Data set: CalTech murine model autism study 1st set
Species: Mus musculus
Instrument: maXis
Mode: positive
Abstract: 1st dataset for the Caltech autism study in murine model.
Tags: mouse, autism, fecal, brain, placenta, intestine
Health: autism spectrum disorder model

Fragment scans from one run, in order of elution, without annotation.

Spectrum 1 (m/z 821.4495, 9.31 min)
1. 805.4474 / 10
2. 804.4474 / 34
3. 803.4437 / 91
4. 788.4319 / 7
5. 787.4337 / 24
6. 786.4311 / 54
7. 785.4282 / 100
8. 648.3051 / 9
9. 599.2420 / 7
10. 593.2253 / 12
11. 583.2462 / 8
12. 582.2371 / 15
13. 581.2325 / 26
14. 580.2287 / 33
15. 536.2377 / 8
16. 522.2153 / 7
17. 521.2134 / 17
18. 508.2003 / 10
19. 507.1997 / 16
20. 297.1238 / 33
21. 284.1087 / 9
22. 237.1037 / 12

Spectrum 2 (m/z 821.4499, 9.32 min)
1. 804.4403 / 26
2. 804.3728 / 7
3. 803.4366 / 53
4. 803.1849 / 6
5. 787.4418 / 7
6. 786.4290 / 52
7. 785.4242 / 100
8. 598.2664 / 7
9. 593.2405 / 7
10. 582.2411 / 12
11. 581.2405 / 57
12. 580.2313 / 21
13. 579.2034 / 7
14. 567.2210 / 8
15. 521.2179 / 18
16. 507.2081 / 8
17. 461.1973 / 8
18. 448.2066 / 6
19. 298.1214 / 7
20. 297.1237 / 39
21. 252.2693 / 6
22. 194.1357 / 6

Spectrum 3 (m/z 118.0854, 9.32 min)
1. 118.0862 / 100
2. 92.9455 / 8

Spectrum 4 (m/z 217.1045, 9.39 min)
1. 217.1044 / 100
2. 206.1299 / 9
3. 204.1178 / 10
4. 174.9653 / 10
5. 164.9729 / 10
6. 133.9752 / 11
7. 133.9285 / 7
8. 88.9529 / 6

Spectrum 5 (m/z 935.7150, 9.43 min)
1. 935.7110 / 11
2. 481.3578 / 4
3. 480.3543 / 31
4. 479.3481 / 100

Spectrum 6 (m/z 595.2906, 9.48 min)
1. 595.2944 / 100
2. 566.2438 / 5
3. 535.2753 / 17
4. 520.2424 / 8
5. 507.2445 / 11
6. 505.2251 / 8
7. 491.2084 / 6
8. 462.2417 / 7
9. 461.2307 / 6
10. 448.2623 / 6
11. 448.2329 / 5
12. 447.2259 / 9
13. 433.2000 / 9
14. 432.1949 / 5
15. 391.0845 / 6
16. 388.2086 / 5
17. 341.1501 / 5
18. 327.2086 / 6
19. 270.0076 / 5
20. 212.9690 / 6
21. 175.0203 / 5
22. 138.0590 / 6

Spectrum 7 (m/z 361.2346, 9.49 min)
1. 361.2349 / 100
2. 359.2763 / 4
3. 359.0791 / 3
4. 356.7349 / 3
5. 344.2102 / 3
6. 343.3044 / 2
7. 343.2256 / 10
8. 331.1667 / 3
9. 284.8230 / 2
10. 272.0909 / 2
11. 230.1429 / 4
12. 223.1242 / 2
13. 222.1216 / 2
14. 219.0422 / 2
15. 216.0562 / 3
16. 210.1541 / 3
17. 207.1159 / 5
18. 197.9758 / 3
19. 192.1372 / 3
20. 162.0681 / 2
21. 159.0372 / 3
22. 81.0691 / 2

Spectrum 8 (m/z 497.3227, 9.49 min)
1. 497.3237 / 49
2. 495.3504 / 10
3. 494.3689 / 5
4. 479.3596 / 9
5. 478.3712 / 7
6. 454.3350 / 7
7. 453.3309 / 8
8. 424.3066 / 5
9. 423.2811 / 10
10. 422.8221 / 7
11. 422.2914 / 6
12. 395.2949 / 6
13. 372.2172 / 6
14. 325.3067 / 7
15. 230.0499 / 5
16. 229.0468 / 65
17. 173.0196 / 33
18. 164.0661 / 5
19. 155.0088 / 100
20. 116.9928 / 7
21. 98.9831 / 33
22. 85.0986 / 6

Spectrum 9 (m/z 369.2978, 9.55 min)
1. 369.2965 / 100
2. 367.3339 / 7
3. 367.2557 / 7
4. 352.2927 / 8
5. 348.2647 / 6
6. 342.2274 / 6
7. 287.2697 / 9
8. 284.2753 / 10
9. 277.2595 / 5
10. 270.2717 / 7
11. 261.1843 / 9
12. 237.1080 / 6
13. 192.1093 / 6
14. 189.1589 / 15
15. 159.1199 / 10
16. 145.0988 / 4
17. 124.0861 / 9
18. 121.0305 / 6
19. 118.9816 / 8

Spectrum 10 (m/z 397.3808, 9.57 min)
1. 397.3814 / 100
2. 395.3262 / 12
3. 395.2303 / 15
4. 285.2480 / 14
5. 217.1971 / 15
6. 216.1315 / 10
7. 215.1775 / 15
8. 203.1844 / 10
9. 189.1625 / 10
10. 173.0938 / 21
11. 161.1337 / 17
12. 159.1185 / 18
13. 151.1122 / 10
14. 149.1302 / 14
15. 147.1177 / 25
16. 145.1004 / 25
17. 143.0807 / 10
18. 131.0890 / 12
19. 123.1159 / 28
20. 115.0528 / 10
21. 109.1016 / 10
22. 95.0820 / 10

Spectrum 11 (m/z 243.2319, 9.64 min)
1. 243.2287 / 100
2. 224.2110 / 5
3. 205.1942 / 8
4. 205.0237 / 6
5. 189.0375 / 5
6. 185.1322 / 7
7. 169.0858 / 5
8. 155.9734 / 9
9. 135.1192 / 6
10. 125.1353 / 6
11. 103.0604 / 7
12. 101.0574 / 6
13. 97.0660 / 6
14. 95.0864 / 10
15. 85.1015 / 18

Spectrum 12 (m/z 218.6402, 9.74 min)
1. 217.1053 / 100
2. 208.1371 / 20
3. 207.1327 / 12
4. 200.1666 / 17
5. 198.1254 / 29
6. 186.0198 / 6
7. 177.1071 / 15
8. 167.0293 / 9
9. 153.1197 / 17
10. 149.1296 / 12
11. 149.0077 / 27
12. 132.8765 / 7
13. 131.0007 / 34
14. 97.1001 / 12
15. 83.0832 / 12

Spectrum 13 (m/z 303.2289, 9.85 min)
1. 303.2318 / 100
2. 300.1865 / 7
3. 288.2413 / 4
4. 287.2401 / 6
5. 267.1338 / 5
6. 259.2071 / 5
7. 244.8810 / 4
8. 237.2103 / 10
9. 227.1276 / 5
10. 201.1676 / 6
11. 173.0611 / 6
12. 164.1531 / 6
13. 150.0757 / 5
14. 149.1311 / 4
15. 147.1158 / 6
16. 135.1167 / 12
17. 133.0973 / 9
18. 121.0988 / 6
19. 107.0857 / 5
20. 83.0861 / 13

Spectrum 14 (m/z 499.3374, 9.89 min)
1. 499.3355 / 69
2. 497.3577 / 18
3. 497.2764 / 100
4. 486.2996 / 6
5. 485.3127 / 15
6. 484.3046 / 53
7. 480.2718 / 11
8. 478.2726 / 6
9. 441.2082 / 21
10. 399.1996 / 6
11. 373.2225 / 18
12. 372.2122 / 52
13. 339.2274 / 6
14. 278.1373 / 6
15. 242.1201 / 11
16. 231.1351 / 7
17. 219.1343 / 6
18. 218.1175 / 9
19. 200.0706 / 6
20. 190.0842 / 9
21. 189.1204 / 7
22. 126.0210 / 15

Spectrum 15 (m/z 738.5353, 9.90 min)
1. 735.4578 / 8
2. 499.2918 / 17
3. 498.2879 / 47
4. 481.2800 / 32
5. 480.2781 / 100
6. 463.2637 / 9
7. 462.2703 / 22
8. 409.3481 / 7
9. 380.2856 / 11
10. 379.2820 / 31
11. 356.2614 / 8
12. 355.2571 / 20
13. 338.2459 / 8
14. 337.2524 / 33
15. 320.2438 / 6
16. 319.2454 / 8
17. 237.1619 / 8
18. 227.1781 / 6
19. 208.0656 / 15
20. 161.1326 / 6
21. 159.1144 / 14
22. 126.0227 / 48

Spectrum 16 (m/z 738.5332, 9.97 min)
1. 736.5195 / 5
2. 499.2858 / 14
3. 498.2886 / 43
4. 482.2821 / 16
5. 481.2788 / 27
6. 480.2745 / 100
7. 464.2661 / 6
8. 463.2737 / 14
9. 462.2701 / 42
10. 356.2616 / 6
11. 355.2617 / 16
12. 338.2526 / 9
13. 337.2534 / 24
14. 319.2397 / 5
15. 314.1414 / 5
16. 231.1771 / 5
17. 213.1614 / 6
18. 211.1453 / 8
19. 187.1426 / 5
20. 159.1147 / 11
21. 145.1005 / 5
22. 126.0211 / 46

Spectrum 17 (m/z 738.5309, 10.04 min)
1. 736.4593 / 14
2. 500.3007 / 6
3. 499.2917 / 7
4. 498.2886 / 32
5. 482.2791 / 10
6. 481.2803 / 27
7. 480.2769 / 100
8. 463.2662 / 5
9. 462.2658 / 33
10. 355.2627 / 10
11. 338.2546 / 8
12. 337.2532 / 19
13. 319.2407 / 7
14. 308.0889 / 10
15. 255.1730 / 4
16. 208.0628 / 4
17. 189.1289 / 4
18. 179.0470 / 6
19. 173.1305 / 5
20. 165.0890 / 8
21. 147.1169 / 8
22. 126.0206 / 33

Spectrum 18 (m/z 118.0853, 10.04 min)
1. 118.0842 / 100
2. 118.0333 / 5
3. 117.9578 / 5
4. 117.0685 / 14

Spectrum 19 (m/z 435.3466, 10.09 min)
1. 435.3504 / 55
2. 433.2743 / 8
3. 419.3465 / 6
4. 418.3324 / 10
5. 417.3355 / 100
6. 390.3462 / 5
7. 389.3415 / 5
8. 343.2689 / 5
9. 340.1761 / 5
10. 300.1001 / 5
11. 277.2179 / 4
12. 220.0535 / 4
13. 180.1086 / 4
14. 179.1725 / 5
15. 137.0571 / 4
16. 124.0457 / 6
17. 123.0434 / 100
18. 121.0974 / 4
19. 120.0864 / 5

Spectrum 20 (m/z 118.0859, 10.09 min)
1. 118.0856 / 100
2. 94.9434 / 25

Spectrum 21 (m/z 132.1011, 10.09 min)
1. 132.0980 / 100
2. 121.9648 / 8
3. 114.0889 / 7
4. 113.9637 / 9
5. 112.0179 / 13
6. 111.0223 / 36
7. 109.0164 / 14
8. 102.9501 / 8
9. 87.0991 / 10
10. 86.0971 / 81

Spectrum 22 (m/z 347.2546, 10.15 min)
1. 347.2583 / 100
2. 345.2388 / 12
3. 345.2084 / 13
4. 345.1810 / 10
5. 329.2162 / 12
6. 327.2903 / 5
7. 293.1014 / 5
8. 291.9581 / 5
9. 289.9534 / 9
10. 288.7088 / 9
11. 285.2161 / 5
12. 281.1646 / 8
13. 271.1188 / 7
14. 224.0763 / 8
15. 179.9532 / 6
16. 166.9829 / 9
17. 152.0772 / 5
18. 139.1470 / 6
19. 135.1179 / 6
20. 133.0987 / 5
21. 131.0811 / 9

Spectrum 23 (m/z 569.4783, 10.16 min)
1. 569.4737 / 65
2. 566.3275 / 27
3. 552.8177 / 16
4. 551.4706 / 17
5. 341.3038 / 23
6. 300.2539 / 17
7. 299.2576 / 68
8. 281.2487 / 74
9. 272.2374 / 26
10. 271.2260 / 100
11. 263.2390 / 38
12. 253.2149 / 77
13. 245.2174 / 17
14. 235.2068 / 21
15. 217.1927 / 19
16. 197.1463 / 16
17. 187.1803 / 20
18. 170.1552 / 45
19. 167.1440 / 22
20. 165.1319 / 18
21. 148.1151 / 37
22. 114.0999 / 17

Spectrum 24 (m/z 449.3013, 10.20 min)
1. 447.3968 / 10
2. 447.3221 / 10
3. 447.2867 / 17
4. 446.3947 / 11
5. 401.2512 / 9
6. 395.3494 / 8
7. 379.3019 / 9
8. 324.3018 / 9
9. 249.2620 / 11
10. 201.1042 / 10
11. 201.0534 / 25
12. 183.0410 / 100
13. 182.8795 / 9
14. 177.0203 / 10
15. 163.1124 / 9
16. 155.0112 / 77
17. 133.0831 / 8
18. 127.0134 / 15
19. 123.1181 / 8
20. 111.1185 / 12
21. 98.9832 / 24
22. 98.0996 / 11

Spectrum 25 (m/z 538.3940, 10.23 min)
1. 538.3892 / 14
2. 536.2665 / 7
3. 535.2684 / 17
4. 398.3764 / 10
5. 397.3727 / 21
6. 161.1302 / 5
7. 149.1340 / 4
8. 147.1161 / 4
9. 142.0256 / 100

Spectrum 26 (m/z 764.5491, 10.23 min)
1. 764.5436 / 13
2. 500.3037 / 10
3. 499.2968 / 10
4. 498.2838 / 53
5. 481.2860 / 54
6. 480.2759 / 100
7. 463.2721 / 9
8. 462.2658 / 19
9. 441.3955 / 21
10. 423.3831 / 11
11. 355.2623 / 24
12. 338.2807 / 17
13. 337.2615 / 27
14. 321.2795 / 9
15. 185.1339 / 10
16. 184.0743 / 14
17. 175.1151 / 10
18. 163.0631 / 11
19. 161.1312 / 15
20. 159.1116 / 9
21. 148.0074 / 14
22. 126.0202 / 55

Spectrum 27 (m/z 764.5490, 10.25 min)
1. 762.5211 / 12
2. 762.3497 / 9
3. 499.2823 / 12
4. 498.2906 / 40
5. 482.2897 / 13
6. 481.2814 / 31
7. 480.2781 / 100
8. 463.2672 / 18
9. 462.2662 / 58
10. 441.4006 / 11
11. 440.3264 / 14
12. 356.2635 / 10
13. 355.2567 / 27
14. 338.2555 / 13
15. 337.2523 / 30
16. 197.1343 / 9
17. 184.1250 / 12
18. 184.0704 / 10
19. 161.1302 / 11
20. 159.1190 / 16
21. 135.1125 / 10
22. 126.0202 / 51

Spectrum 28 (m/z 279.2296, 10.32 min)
1. 279.2325 / 100
2. 261.1117 / 10
3. 233.1265 / 10
4. 207.1039 / 12
5. 191.1865 / 11
6. 191.1668 / 8
7. 181.1207 / 7
8. 168.1051 / 11
9. 163.1108 / 10
10. 131.0889 / 6
11. 125.0924 / 15
12. 121.0269 / 5
13. 105.0465 / 11
14. 91.0514 / 4

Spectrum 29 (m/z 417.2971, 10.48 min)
1. 417.2928 / 56
2. 415.1994 / 5
3. 415.1492 / 5
4. 414.3679 / 4
5. 403.3576 / 43
6. 401.3356 / 7
7. 400.3235 / 9
8. 400.2833 / 4
9. 399.2818 / 7
10. 361.1566 / 5
11. 315.2816 / 5
12. 291.1193 / 5
13. 191.1059 / 8
14. 190.9974 / 5
15. 177.0900 / 32
16. 163.0710 / 5
17. 149.1316 / 5
18. 137.0590 / 100
19. 123.0422 / 50
20. 97.1001 / 5
21. 85.1002 / 9
22. 83.0843 / 8

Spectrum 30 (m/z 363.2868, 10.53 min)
1. 363.2853 / 100
2. 361.2668 / 2
3. 361.2320 / 3
4. 361.1476 / 1
5. 360.2290 / 1
6. 359.9055 / 1
7. 357.2306 / 1
8. 345.3013 / 1
9. 326.1779 / 1
10. 312.0907 / 1
11. 307.2687 / 1
12. 300.0598 / 1
13. 297.8066 / 1
14. 284.9424 / 1
15. 263.2036 / 1
16. 258.1116 / 1
17. 239.9345 / 1
18. 236.1033 / 1
19. 195.0645 / 1
20. 189.0043 / 1
21. 175.0418 / 1
22. 127.1472 / 1
